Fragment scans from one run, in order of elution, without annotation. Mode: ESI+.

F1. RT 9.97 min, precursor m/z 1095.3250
1095.3225;100 1000.7805;8 705.5853;6 1030.8220;5 59.0620;3 1060.8572;3 1060.8065;3 885.6519;2 1060.8916;2 1030.8657;2.

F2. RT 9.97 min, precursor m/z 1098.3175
1098.3125;100 1045.7159;6 873.6984;5 874.7104;4 1063.7438;3 1095.3865;2 59.0620;1.

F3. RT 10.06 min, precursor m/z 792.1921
607.5594;100 734.5660;21 521.4493;20 651.5327;18 521.4957;14 757.7746;13 651.5075;11 493.4170;11 725.7347;11 757.6445;10.

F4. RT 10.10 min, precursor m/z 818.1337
551.4998;100 545.4522;45 547.4780;13 233.1863;11 783.7250;11 549.4848;9 760.5731;7 313.2715;7 633.5723;7 547.4619;6.

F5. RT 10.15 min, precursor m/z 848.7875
577.5093;100 576.5064;87 575.4985;55 549.4797;49 548.4753;41 551.4941;29 550.4903;28 574.4907;28 831.7343;19 547.4709;13.

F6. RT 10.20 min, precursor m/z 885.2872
868.7456;100 612.5059;99 626.5229;94 564.5064;80 538.4901;77 537.4869;65 563.5017;59 885.2908;57 611.5018;55 625.5179;52.

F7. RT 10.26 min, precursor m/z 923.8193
578.5212;100 577.5179;77 650.5218;43 624.5065;41 906.7625;36 623.5032;21 649.5193;18 311.2373;12 312.2408;7 293.2261;6.

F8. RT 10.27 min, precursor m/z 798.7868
525.4757;100 524.4736;100 553.5076;80 552.5046;67 523.4708;47 551.5024;22 725.6993;6 796.1943;3 239.2356;3 240.2389;2.

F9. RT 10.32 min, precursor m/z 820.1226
549.4847;100 547.4733;45 551.5153;13 564.5508;12 521.4669;9 575.4923;8 802.8238;7 577.5121;7 575.5194;7 803.6891;6.

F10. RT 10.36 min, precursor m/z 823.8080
550.4883;100 552.5037;84 549.4850;74 551.4998;62 578.5211;35 524.4743;34 523.4713;21 577.5179;16 806.7289;6 313.2734;5.

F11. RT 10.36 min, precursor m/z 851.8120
578.5149;100 577.5095;88 579.5237;76 551.4933;75 580.5267;64 552.4971;63 550.4897;44 576.5056;43 553.5080;15 549.4840;12.

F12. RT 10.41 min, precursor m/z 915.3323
915.3295;100 611.8768;70 610.8704;65 612.8826;53 613.8893;25 609.8658;10 614.8922;4 912.4062;2.

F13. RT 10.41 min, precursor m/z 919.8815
614.8942;100 615.8969;80 613.8906;50 616.9006;5 612.8829;4 88.1128;3.

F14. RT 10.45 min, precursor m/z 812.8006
539.4938;100 538.4897;91 553.5095;54 552.5056;46 537.4862;30 551.5025;14 739.7137;3 525.4780;2 567.5223;2.

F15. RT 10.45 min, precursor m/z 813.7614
539.4929;100 540.4940;85 538.4888;51 553.5076;47 554.5092;41 552.5042;24 740.7264;15 537.4857;12 551.4990;5 674.6769;4.

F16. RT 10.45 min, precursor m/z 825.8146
552.5043;100 551.5009;64 752.7248;9 538.4874;3 686.6779;3 566.5226;3 553.5065;2 823.1641;2.

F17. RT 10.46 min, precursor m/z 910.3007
910.2966;100 606.8443;16 607.8524;15 605.8400;14 608.8550;14 609.8636;12 610.8716;8 611.8784;7 893.7823;3 565.5153;3.

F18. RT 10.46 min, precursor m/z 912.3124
591.5329;100 912.3120;82 895.7713;54 625.5161;52 565.5184;46 639.5335;43 613.5152;22 608.8580;21 611.5014;21 609.8629;18.

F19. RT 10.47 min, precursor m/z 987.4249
987.4131;100 905.7502;61 929.7603;18 829.7174;17 88.1130;10 970.6953;2 102.1296;2 929.7068;2 649.5173;2 927.7171;2.

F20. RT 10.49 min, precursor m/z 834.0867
577.5151;100 551.5028;69 562.5259;35 578.5140;26 552.5038;19 561.5296;17 829.7230;15 560.5074;14 563.5311;10 559.5076;9.

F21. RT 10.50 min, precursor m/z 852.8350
579.5234;100 578.5212;95 552.5056;76 553.5081;75 577.5181;52 551.5025;42 835.7665;8 850.0658;4 239.2371;4 240.2410;3.

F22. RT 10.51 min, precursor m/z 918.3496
918.3492;100 613.8906;91 614.8947;11 612.8788;9.

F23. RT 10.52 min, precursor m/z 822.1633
549.4856;100 551.5041;52 577.5107;15 523.4743;13 805.7353;3.

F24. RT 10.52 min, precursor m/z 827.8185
553.5076;100 554.5104;85 552.5052;63 551.5023;15 754.7323;3.

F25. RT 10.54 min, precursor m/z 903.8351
604.5375;100 603.5338;53 581.5405;14 886.7883;12 582.5417;9 580.5352;8 630.5454;6 629.5423;5 601.5092;4 602.5122;4.

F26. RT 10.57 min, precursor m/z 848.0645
575.5005;100 549.4865;77 577.5164;69 551.5227;11 603.5378;8 551.4908;8 548.5123;7 576.5346;7 579.5494;6 550.4879;5.

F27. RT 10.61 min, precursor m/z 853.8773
579.5232;100 580.5268;88 553.5087;57 578.5204;53 554.5107;42 552.5042;36 551.4977;12 577.5176;11 780.7553;7 581.5388;4.

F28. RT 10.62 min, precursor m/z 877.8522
578.5175;100 577.5140;74 604.5341;74 603.5304;52 576.5043;21 860.7765;18 575.5008;11 606.5485;11 580.5306;11 579.5273;10.

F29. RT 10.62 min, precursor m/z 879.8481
579.5236;100 580.5267;80 578.5200;64 605.5400;54 606.5426;49 604.5369;27 577.5139;20 862.7799;9 603.5315;6 581.5365;4.

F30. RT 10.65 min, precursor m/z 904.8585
605.5396;100 604.5358;90 603.5294;50 631.5553;33 887.7969;23 630.5518;22 602.5195;21 580.5358;14 581.5395;12 579.5261;11.

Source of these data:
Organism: Mus musculus
Genotype: RAGE knockout
Method: QTOF positive mode
Material: macrophages
Treatment: adipocyte conditioned medium, palmitate + oleate
Study: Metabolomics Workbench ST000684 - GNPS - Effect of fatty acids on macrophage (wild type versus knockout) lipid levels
